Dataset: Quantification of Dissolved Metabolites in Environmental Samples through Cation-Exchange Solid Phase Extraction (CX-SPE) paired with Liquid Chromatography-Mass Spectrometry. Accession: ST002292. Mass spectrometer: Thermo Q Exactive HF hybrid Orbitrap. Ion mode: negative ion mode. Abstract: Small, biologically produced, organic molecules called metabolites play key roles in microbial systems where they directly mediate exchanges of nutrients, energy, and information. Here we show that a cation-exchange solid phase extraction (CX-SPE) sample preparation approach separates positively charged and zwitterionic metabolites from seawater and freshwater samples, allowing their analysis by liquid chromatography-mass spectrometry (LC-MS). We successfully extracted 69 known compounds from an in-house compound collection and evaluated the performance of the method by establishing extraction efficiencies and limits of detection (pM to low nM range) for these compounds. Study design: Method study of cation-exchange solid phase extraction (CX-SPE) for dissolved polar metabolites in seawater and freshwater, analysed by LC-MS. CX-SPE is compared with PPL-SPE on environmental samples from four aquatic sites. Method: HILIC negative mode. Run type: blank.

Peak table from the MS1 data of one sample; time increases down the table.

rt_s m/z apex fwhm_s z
905 307.986 4.1e4 32 -
906 224.906 2.6e5 66 -
906 366.838 5.8e4 15 -
907 61.027 5.4e4 20 -
908 208.934 1.2e5 60 -
908 139.006 1.0e5 35 -
908 235.954 6.4e4 44 -
909 122.035 2.9e5 8 -
909 61.996 2.6e5 8 -
909 111.055 2.1e5 25 -
909 264.899 1.6e5 79 -
909 115.014 5.9e4 7 -
909 176.046 4.5e4 36 -
911 149.054 4.0e4 109 -
912 212.133 5.0e4 17 -
912 286.912 4.3e4 44 -
913 145.965 8.3e4 42 -
913 116.958 6.5e4 177 -
914 134.864 5.0e4 13 -
915 90.009 2.6e5 23 -
915 108.019 2.2e5 24 -
915 116.024 1.3e5 40 -
915 172.062 1.3e5 30 -
915 69.008 1.1e5 18 -
915 117.020 8.9e4 7 -
915 135.067 6.7e4 34 -
915 143.035 5.0e4 4 -
915 177.041 4.6e4 7 -
915 199.062 4.5e4 15 -
915 232.084 4.0e4 22 -
915 224.094 4.0e4 16 -
917 232.925 1.2e5 59 -
917 210.932 6.7e4 43 -
920 243.992 1.3e5 17 -
920 114.935 7.7e4 18 -
922 155.946 5.6e4 41 -
923 150.970 4.5e4 11 -
924 124.001 4.1e4 14 -
926 61.027 5.5e4 10 -
929 170.046 4.3e4 28 -
933 174.954 9.5e4 80 -
935 189.040 9.8e4 13 -
938 336.328 4.0e4 32 -
940 114.935 8.8e4 18 -
940 139.006 8.4e4 30 -
940 215.997 4.2e4 20 -
942 122.035 3.2e5 9 -
942 196.987 1.5e5 18 -
942 195.992 9.3e4 13 -
942 212.131 6.5e4 28 -
942 172.051 4.7e4 29 -
943 89.013 1.1e5 9 -
943 133.040 1.1e5 41 -
943 142.040 5.9e4 8 -
943 229.084 5.0e4 19 -
945 173.957 1.4e5 110 -
949 175.024 1.6e5 13 -
949 200.986 1.4e5 4 -
949 164.895 7.4e4 22 -
949 239.871 4.4e4 18 -
950 237.871 9.4e4 17 -
950 212.133 5.3e4 17 -
951 238.870 1.3e5 14 -
951 133.013 9.6e4 67 -
951 61.017 7.7e4 7 -
951 148.062 4.6e4 9 -
951 318.848 4.6e4 14 -
951 119.035 4.4e4 11 -
951 240.089 4.1e4 18 -
951 350.870 3.9e4 95 -
952 66.009 2.9e5 13 -
952 108.019 2.8e5 8 -
952 90.009 2.3e5 14 -
952 61.002 1.7e5 15 -
952 138.066 1.6e5 23 -
952 240.871 1.2e5 18 -
952 156.894 1.2e5 18 -
952 111.019 1.2e5 15 -
952 140.046 9.8e4 9 -
952 234.872 9.6e4 14 -
952 69.008 9.5e4 12 -
952 135.067 6.2e4 15 -
952 199.073 6.1e4 11 -
952 176.057 4.9e4 12 -
952 61.004 4.9e4 7 -
952 227.125 4.8e4 27 -
952 182.047 4.5e4 10 -
952 241.085 4.4e4 10 -
953 162.893 1.9e5 21 -
953 160.892 1.6e5 12 -
953 158.046 7.7e4 12 -
953 94.004 7.6e4 15 -
953 242.873 5.8e4 18 -
953 155.035 4.6e4 11 -
954 159.893 1.2e5 19 -
954 158.892 8.0e4 15 -
954 236.870 5.5e4 15 -
954 146.965 4.9e4 55 -
955 177.983 7.3e4 17 -
955 61.027 5.7e4 26 -
